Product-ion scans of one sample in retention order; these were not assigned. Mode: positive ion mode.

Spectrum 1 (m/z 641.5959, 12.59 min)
mz  Int.
641.5989  100
557.2657  31
557.2371  31
386.3365  26
375.3345  76
363.2992  10
363.2803  20
358.3160  84
195.0353  7
105.0684  13

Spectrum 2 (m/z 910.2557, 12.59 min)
mz  Int.
910.2552  100
893.2438  8
433.0859  12
432.0846  10
431.0922  30
430.0924  7
429.0928  12
357.0736  19
356.0679  10
341.0142  9

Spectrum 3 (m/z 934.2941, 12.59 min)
mz  Int.
934.2989  100
917.4583  10
917.4260  23
866.6741  46
621.4341  4
401.9822  3
373.1865  13
345.1602  6
173.0804  9
46.0704  6

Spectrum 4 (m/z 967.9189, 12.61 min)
mz  Int.
949.8608  22
667.6149  100
403.3724  15
401.3542  14
386.3451  16
384.3277  16

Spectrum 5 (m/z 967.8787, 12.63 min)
mz  Int.
967.8774  83
949.8684  18
667.6118  100
403.3677  15
401.3521  15
386.3431  19
384.3263  14

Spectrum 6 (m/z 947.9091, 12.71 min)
mz  Int.
947.9070  100
929.8974  14
647.6423  87
383.3987  6
381.3830  6

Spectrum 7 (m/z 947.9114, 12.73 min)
mz  Int.
947.9040  100
929.8925  11
647.6417  81
383.3995  5
381.3818  5

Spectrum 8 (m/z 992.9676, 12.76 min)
mz  Int.
992.9761  4
947.9115  100
929.9138  8
929.8848  5
647.6412  69
645.6328  3
381.3816  4

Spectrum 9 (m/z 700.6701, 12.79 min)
mz  Int.
700.6628  3
683.6135  31
665.5927  100
401.3515  32
400.3594  4
386.3399  7
384.3248  41
355.2995  4
105.0703  3

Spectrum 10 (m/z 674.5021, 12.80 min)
mz  Int.
674.4963  18
657.5891  31
639.5781  100
401.3525  19
384.3239  25
375.3360  16
358.3107  38
105.0701  4

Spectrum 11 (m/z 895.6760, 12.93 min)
mz  Int.
702.6400  4
701.6249  37
701.5933  11
683.6212  17
665.6030  46
401.3487  18
384.3274  9
195.0363  100
152.9916  3
116.9686  6

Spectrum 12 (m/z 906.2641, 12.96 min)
mz  Int.
906.2524  100
889.3956  8
724.5961  19
651.1475  6
429.0894  32
355.0701  33
341.0149  14
295.0983  4
281.0539  10
221.0841  13

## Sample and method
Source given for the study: unidentified soil organisms
Instrument: TripleTOF 5600
Run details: material: soil; method: positive mode, TripleTOF 5600
Dataset: Nitrogen deposition soil samples
